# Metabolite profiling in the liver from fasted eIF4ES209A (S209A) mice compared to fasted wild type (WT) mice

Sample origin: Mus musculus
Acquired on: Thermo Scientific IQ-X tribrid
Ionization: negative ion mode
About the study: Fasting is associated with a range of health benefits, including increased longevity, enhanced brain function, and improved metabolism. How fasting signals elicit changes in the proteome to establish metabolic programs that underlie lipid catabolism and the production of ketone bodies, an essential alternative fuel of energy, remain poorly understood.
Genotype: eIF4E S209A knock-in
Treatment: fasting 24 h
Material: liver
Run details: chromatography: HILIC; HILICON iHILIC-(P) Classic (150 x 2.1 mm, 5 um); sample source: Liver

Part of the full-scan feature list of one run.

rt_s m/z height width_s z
89 269.248 1.7e5 4 -
89 75.009 1.7e5 4 -
89 84.723 1.6e5 4 -
89 327.218 1.6e5 7 -
89 263.165 1.6e5 4 -
89 265.181 1.6e5 4 -
89 335.223 1.5e5 4 -
89 275.202 1.5e5 4 -
89 96.970 1.5e5 65 -
89 371.244 1.4e5 4 -
89 115.004 1.4e5 4 -
89 314.938 1.4e5 4 -
89 267.233 1.4e5 4 -
89 325.202 1.2e5 4 -
89 325.184 1.2e5 7 -
89 122.025 1.2e5 4 -
89 238.108 1.1e5 4 -
89 259.191 1.1e5 10 -
89 215.129 1.1e5 4 -
89 309.171 1.0e5 7 -
89 88.988 9.2e4 10 -
89 331.191 8.9e4 7 -
89 195.051 8.5e4 9 -
89 161.046 8.3e4 58 -
89 109.942 8.3e4 4 -
89 494.258 8.1e4 7 -
89 105.019 7.9e4 4 -
89 293.212 7.5e4 4 -
89 293.140 7.3e4 6 -
89 333.207 7.0e4 7 -
89 355.249 6.6e4 6 -
89 351.218 6.5e4 7 -
89 644.321 6.0e4 7 -
89 145.062 5.5e4 9 -
89 167.058 5.1e4 22 -
90 285.222 1.6e5 7 -
90 260.096 1.6e5 7 -
90 331.249 1.5e5 6 -
90 227.129 1.4e5 9 -
90 229.181 1.0e5 9 -
90 272.145 8.1e4 6 -
90 362.172 8.1e4 6 -
90 116.035 5.2e4 9 -
92 804.554 1.6e5 10 1
92 221.155 1.5e5 9 -
92 890.555 6.1e4 9 -
92 501.289 5.0e4 6 -
92 293.176 2.8e4 10 -
92 135.030 2.8e4 12 -
93 229.126 1.7e5 7 2
93 864.539 1.2e5 9 1
93 195.602 1.2e5 6 -
93 780.554 1.2e5 7 1
93 298.275 1.0e5 6 -
93 643.319 1.0e5 10 -
93 259.155 1.0e5 6 -
93 745.481 7.3e4 7 -
93 125.097 6.7e4 10 -
93 719.465 6.0e4 9 -
93 746.487 5.9e4 9 -
93 96.284 5.4e4 9 -
93 178.110 5.1e4 6 -
93 256.101 5.0e4 6 -
93 357.228 3.9e4 9 -
93 219.175 3.7e4 9 -
93 838.523 3.6e4 7 -
93 93.617 3.4e4 7 -
93 96.286 3.3e4 6 -
93 188.101 3.2e4 6 -
93 243.124 3.0e4 7 -
95 409.236 1.7e5 7 -
95 756.555 1.6e5 10 1
95 277.156 1.3e5 6 -
95 343.213 1.2e5 7 -
95 671.466 1.1e5 10 1
95 363.218 9.4e4 7 -
95 197.118 8.9e4 7 -
95 90.951 7.8e4 9 -
95 353.233 7.5e4 10 -
95 459.260 7.5e4 6 -
95 721.481 7.5e4 9 1
95 695.466 7.4e4 9 -
95 440.265 5.6e4 6 -
95 176.113 5.5e4 6 -
95 419.257 5.5e4 7 -
95 696.470 5.4e4 7 -
95 310.683 5.1e4 6 -
95 622.372 4.9e4 6 -
95 90.953 4.8e4 9 -
95 726.510 4.2e4 7 -
95 91.062 3.7e4 9 -
95 850.560 3.5e4 7 -
95 328.189 3.5e4 6 -
95 463.306 3.5e4 9 -
95 724.501 3.2e4 6 -
95 299.186 2.7e4 10 -
95 783.568 2.6e4 7 -
95 778.539 2.5e4 7 -
95 91.064 2.4e4 7 -
96 799.560 1.6e5 7 1
96 299.223 1.1e5 10 -
96 792.538 9.9e4 10 1
96 187.098 8.4e4 10 -
96 643.288 7.0e4 9 -
96 175.098 7.0e4 6 -
96 802.560 6.5e4 7 1
96 149.108 6.3e4 7 -
96 823.561 5.7e4 7 -
96 169.087 5.6e4 22 -
96 520.269 5.6e4 10 -
96 814.523 5.1e4 9 -
96 617.273 4.8e4 7 -
96 669.450 3.4e4 7 -
96 315.625 3.4e4 6 -
96 211.098 3.2e4 9 -
96 269.176 2.9e4 6 -
96 848.562 2.6e4 12 -
97 485.327 1.6e5 9 1
97 154.100 1.4e5 6 -
97 201.150 1.1e5 6 -
97 231.160 5.8e4 10 -
97 664.419 5.7e4 7 -
97 232.065 5.7e4 4 -
97 374.176 3.6e4 6 -
97 297.207 2.9e4 6 -
97 445.244 2.1e4 7 -
99 229.145 1.2e5 10 -
99 404.186 1.1e5 6 -
99 585.305 1.1e5 10 1
99 226.891 1.1e5 6 -
99 166.888 9.7e4 6 -
99 127.076 8.2e4 7 -
99 194.594 6.9e4 6 -
99 153.092 6.2e4 10 -
99 251.610 6.2e4 7 -
99 222.119 5.5e4 6 -
99 122.976 5.2e4 6 -
99 307.192 2.8e4 7 -
99 122.072 2.6e4 7 -
100 348.149 1.2e5 6 -
100 510.253 8.1e4 9 -
100 485.682 6.9e4 9 2
100 184.098 4.6e4 6 -
100 118.899 4.5e4 6 -
100 475.697 2.1e4 6 -
100 97.066 1.8e4 6 -
102 263.140 1.5e5 7 -
102 461.682 8.2e4 10 -
102 199.007 7.4e4 6 -
102 594.340 2.7e4 6 -
103 763.560 1.3e5 10 1
103 174.023 1.0e5 6 -
103 473.682 9.2e4 12 2
103 154.051 7.3e4 6 -
103 85.004 6.7e4 55 -
103 276.128 4.4e4 6 -
103 263.131 4.1e4 6 -
103 210.113 1.7e4 7 -
105 174.059 1.5e5 6 -
105 314.173 1.2e5 7 2
105 171.012 1.2e5 6 -
105 149.061 1.1e5 7 -
105 228.160 1.1e5 6 -
105 165.056 1.0e5 13 -
105 208.065 8.7e4 4 -
105 405.265 8.1e4 10 -
105 164.095 7.5e4 7 -
105 199.098 5.0e4 9 -
105 152.072 4.7e4 6 -
105 116.035 3.8e4 10 -
105 241.108 2.9e4 13 -
106 206.049 1.6e5 4 -
106 329.197 1.3e5 4 -
106 498.262 1.3e5 7 1
106 343.191 1.2e5 7 -
106 471.311 1.2e5 9 1
106 379.140 1.1e5 7 2
106 141.594 1.0e5 6 -
106 242.140 9.8e4 7 -
106 330.134 9.6e4 7 -
106 309.280 7.9e4 7 -
106 436.283 7.8e4 7 -
106 295.155 7.4e4 6 -
106 203.092 7.1e4 6 -
106 388.180 6.6e4 6 -
106 151.040 6.3e4 7 -
106 296.164 6.3e4 7 -
106 193.586 6.1e4 6 -
106 327.218 5.6e4 6 -
106 162.023 5.2e4 6 -
106 499.307 5.2e4 9 -
106 389.270 5.1e4 6 -
106 307.264 5.1e4 6 -
106 363.218 5.0e4 7 -
106 629.355 4.7e4 6 -
106 128.821 4.6e4 9 -
106 474.689 4.2e4 10 -
106 647.344 3.5e4 7 -
106 77.014 2.9e4 37 -
106 327.181 2.5e4 23 -
108 128.570 1.5e5 7 -
108 307.166 1.4e5 9 -
108 269.009 1.2e5 6 -
108 466.294 1.2e5 6 -
108 128.573 1.2e5 7 -
108 183.103 1.1e5 10 -
108 334.133 1.0e5 6 -
108 249.150 9.6e4 10 2
108 187.061 9.3e4 6 -
108 301.217 8.9e4 7 -
108 113.061 8.7e4 7 -
108 484.328 8.4e4 6 -
108 238.108 8.3e4 40 -
108 688.337 7.9e4 7 -
108 474.262 7.7e4 7 -
108 939.633 7.5e4 6 -
108 262.123 7.0e4 6 -
108 304.676 6.9e4 7 -
108 598.372 5.8e4 6 -
108 240.124 5.3e4 6 -
108 243.124 5.3e4 7 -
108 422.327 5.2e4 7 -
108 401.218 5.0e4 16 -
108 995.606 5.0e4 9 -
108 317.640 4.4e4 7 -
108 201.077 4.0e4 19 -
108 293.176 4.0e4 17 -
108 610.371 4.0e4 6 -
108 199.061 4.0e4 31 -
108 386.164 3.8e4 6 -
108 167.082 3.8e4 6 -
108 451.266 3.7e4 12 -
108 229.072 3.3e4 22 -
108 466.328 3.3e4 9 -
108 415.234 3.2e4 12 -
108 213.077 3.1e4 20 -
108 342.135 2.8e4 29 -
108 247.112 2.8e4 6 -
108 139.938 2.8e4 29 -
108 197.082 2.4e4 12 -
109 566.325 1.7e5 7 -
109 207.865 1.2e5 7 -
109 364.180 9.8e4 6 -
109 181.586 9.4e4 7 -
109 609.331 9.3e4 7 -
109 267.048 8.9e4 6 -
109 235.859 8.8e4 9 -
109 530.312 8.5e4 9 -
109 237.857 6.9e4 7 -
109 310.733 6.7e4 6 -
109 507.252 6.7e4 6 -
109 999.640 5.9e4 6 -
109 131.928 2.7e4 7 -
109 173.082 2.6e4 36 -
110 294.800 1.7e5 6 -
110 216.830 1.6e5 10 -
110 134.895 1.5e5 13 -
110 312.731 1.2e5 6 -
110 292.802 1.2e5 6 -
110 277.217 1.2e5 10 -
110 148.924 1.2e5 17 -
110 303.765 1.2e5 6 -
110 975.642 1.2e5 6 1
110 236.093 1.2e5 6 -
110 168.521 1.1e5 9 -
110 223.860 1.1e5 6 -
110 314.729 1.0e5 6 -
110 568.362 8.9e4 10 1
110 301.767 7.6e4 6 -
110 296.798 7.1e4 6 -
110 305.763 6.6e4 7 -
110 159.030 6.5e4 6 -
110 93.035 6.4e4 10 -
110 483.251 6.3e4 9 -
110 136.892 5.8e4 9 -
110 460.328 4.1e4 7 -
110 398.327 3.3e4 6 -
110 181.087 2.6e4 22 -
112 522.356 1.6e5 10 1
112 450.263 1.3e5 9 -
112 292.086 1.2e5 6 -
112 542.326 1.2e5 10 1
112 288.620 1.2e5 9 2
112 563.346 1.2e5 9 -
112 344.183 1.1e5 6 -
112 301.202 1.1e5 7 -
112 956.599 1.0e5 7 1
112 585.332 9.0e4 9 1
112 215.140 8.9e4 7 -
112 186.578 7.7e4 6 -
112 227.793 7.4e4 9 -
112 127.897 7.3e4 16 -
112 492.309 6.8e4 12 -
112 971.612 6.6e4 9 -
112 520.340 5.8e4 9 -
112 257.147 5.3e4 7 -
112 135.045 5.2e4 6 -
112 958.613 5.0e4 6 -
112 416.248 4.8e4 9 -
112 115.040 4.6e4 12 -
112 484.258 4.0e4 9 -
112 191.571 3.4e4 6 -
112 308.187 2.9e4 43 -
113 932.598 1.7e5 9 1
113 251.202 1.6e5 9 1
113 461.266 1.3e5 9 -
113 423.252 1.1e5 10 -
113 212.093 1.0e5 7 -
113 250.108 9.9e4 6 -
113 564.330 9.6e4 7 1
113 316.633 9.5e4 7 -
113 947.612 9.1e4 7 1
113 952.568 8.3e4 7 1
113 374.164 7.7e4 6 -
113 315.181 7.0e4 13 -
113 130.087 6.8e4 12 -
113 214.145 5.9e4 4 -
113 946.614 5.8e4 9 -
113 954.581 5.7e4 6 -
113 368.105 5.2e4 6 -
113 488.278 5.1e4 7 -
113 349.238 4.9e4 10 -
113 327.135 3.8e4 6 -
113 300.102 3.7e4 6 -
113 550.315 3.6e4 10 -
113 504.308 3.4e4 9 -
113 232.101 3.2e4 6 -
113 194.082 3.0e4 6 -
113 316.186 2.5e4 10 -
113 503.301 2.3e4 16 -
115 930.581 1.2e5 10 1
115 203.129 1.2e5 7 -
115 546.285 9.6e4 10 1
115 521.336 8.3e4 10 -
115 336.657 6.6e4 9 -
115 465.322 6.2e4 13 -
115 379.173 5.7e4 6 -
115 249.186 4.8e4 10 -
115 345.171 4.3e4 6 -
115 235.109 4.1e4 6 -
115 146.025 3.4e4 7 -
115 152.996 3.2e4 10 -
115 399.680 2.8e4 6 -
115 162.982 1.8e4 33 -
115 181.027 1.6e4 6 -
116 184.098 1.3e5 7 -
116 942.583 1.1e5 9 1
116 269.176 9.0e4 16 1
116 578.309 8.9e4 10 1
116 468.249 7.5e4 9 -
116 431.219 6.7e4 10 -
116 250.157 6.1e4 7 -
116 554.346 5.9e4 12 -
116 354.247 5.2e4 7 -
116 139.081 5.0e4 9 -
116 419.257 4.4e4 10 -
116 272.639 4.1e4 7 -
116 139.084 4.0e4 7 -
116 97.029 3.3e4 6 -
116 102.309 3.3e4 7 -
116 151.016 3.1e4 7 -
116 354.090 3.0e4 6 -
116 102.311 2.4e4 7 -
116 137.001 1.9e4 6 -
118 199.769 1.6e5 9 3
118 139.076 1.5e5 7 -
118 132.868 1.0e5 16 -
118 185.082 9.0e4 9 -
118 171.066 7.0e4 13 -
118 134.865 6.7e4 16 -
118 271.076 6.5e4 7 -
118 308.117 6.3e4 6 -
118 159.066 6.2e4 13 -
118 653.414 6.2e4 6 -
118 530.302 5.1e4 7 -
118 185.045 3.8e4 43 -
118 902.552 3.3e4 7 -
118 136.863 3.2e4 15 -
118 351.146 2.8e4 7 -
118 395.257 2.3e4 7 -
119 265.119 1.0e5 6 -
119 180.578 7.8e4 7 -
119 542.309 7.4e4 7 -
119 97.066 6.8e4 6 -
119 362.164 6.8e4 7 -
119 535.315 4.1e4 6 -
119 542.346 3.6e4 7 -
119 311.186 3.6e4 6 -
119 363.218 2.9e4 6 -
121 201.124 1.7e5 7 -
121 237.091 1.6e5 10 -
121 126.002 1.4e5 9 -
121 345.207 1.3e5 6 -
121 902.612 1.2e5 7 1
121 223.170 1.2e5 9 -
121 217.065 9.1e4 6 -
121 220.065 8.7e4 6 -
121 299.186 8.2e4 7 -
121 528.294 7.7e4 9 -
121 381.204 7.0e4 7 -
